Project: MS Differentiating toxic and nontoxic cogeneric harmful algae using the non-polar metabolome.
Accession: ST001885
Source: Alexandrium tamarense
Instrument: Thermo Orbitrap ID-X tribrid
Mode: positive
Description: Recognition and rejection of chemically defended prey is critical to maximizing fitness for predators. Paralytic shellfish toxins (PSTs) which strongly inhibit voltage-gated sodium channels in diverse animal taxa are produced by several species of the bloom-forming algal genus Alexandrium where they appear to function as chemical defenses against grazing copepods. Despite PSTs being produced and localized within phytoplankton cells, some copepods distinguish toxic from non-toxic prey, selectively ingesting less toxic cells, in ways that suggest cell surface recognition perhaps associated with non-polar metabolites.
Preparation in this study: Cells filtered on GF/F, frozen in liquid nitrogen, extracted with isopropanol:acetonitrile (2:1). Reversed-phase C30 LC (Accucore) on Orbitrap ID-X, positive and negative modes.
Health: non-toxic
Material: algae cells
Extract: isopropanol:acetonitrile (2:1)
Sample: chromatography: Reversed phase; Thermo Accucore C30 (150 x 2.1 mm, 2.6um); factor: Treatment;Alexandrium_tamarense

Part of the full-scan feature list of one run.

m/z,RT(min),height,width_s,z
978.755,7.31,6.8e5,3,1
911.753,7.31,6.4e5,4,-
754.635,7.31,5.9e5,3,1
882.755,7.31,4.9e5,3,1
1028.770,7.31,3.9e5,2,-
921.529,7.31,3.3e5,6,-
1968.431,7.31,3.2e5,3,1
1032.802,7.31,3.1e5,4,1
1918.414,7.31,3.0e5,2,1
833.701,7.31,2.9e5,5,-
1045.726,7.32,2.1e6,3,1
479.392,7.32,1.4e6,40,-
1110.848,7.32,1.4e6,3,1
1124.864,7.32,1.1e6,3,1
1011.684,7.32,8.8e5,4,1
1068.802,7.32,8.2e5,4,1
952.739,7.32,6.9e5,4,1
1347.433,7.32,5.9e5,2,-
1573.216,7.32,5.0e5,2,1
1142.368,7.32,4.4e5,3,1
810.697,7.32,4.0e5,3,1
888.766,7.32,3.9e5,3,-
737.608,7.32,3.3e5,3,-
1061.699,7.32,2.9e5,2,-
1304.365,7.33,2.1e6,4,1
1402.968,7.33,1.0e6,3,1
1318.381,7.33,6.7e5,3,1
1317.380,7.33,4.8e5,4,-
1238.881,7.33,4.2e5,3,1
1563.143,7.33,3.8e5,4,1
1346.432,7.33,3.2e5,4,-
1843.387,7.33,2.7e5,4,-
1303.364,7.34,1.5e6,4,-
1327.063,7.34,7.5e5,5,1
838.750,7.34,5.8e5,4,1
800.677,7.34,4.3e5,7,1
448.327,7.34,3.6e5,9,-
843.705,7.34,3.4e5,4,1
472.436,7.34,2.9e5,18,-
984.802,7.35,2.7e6,4,1
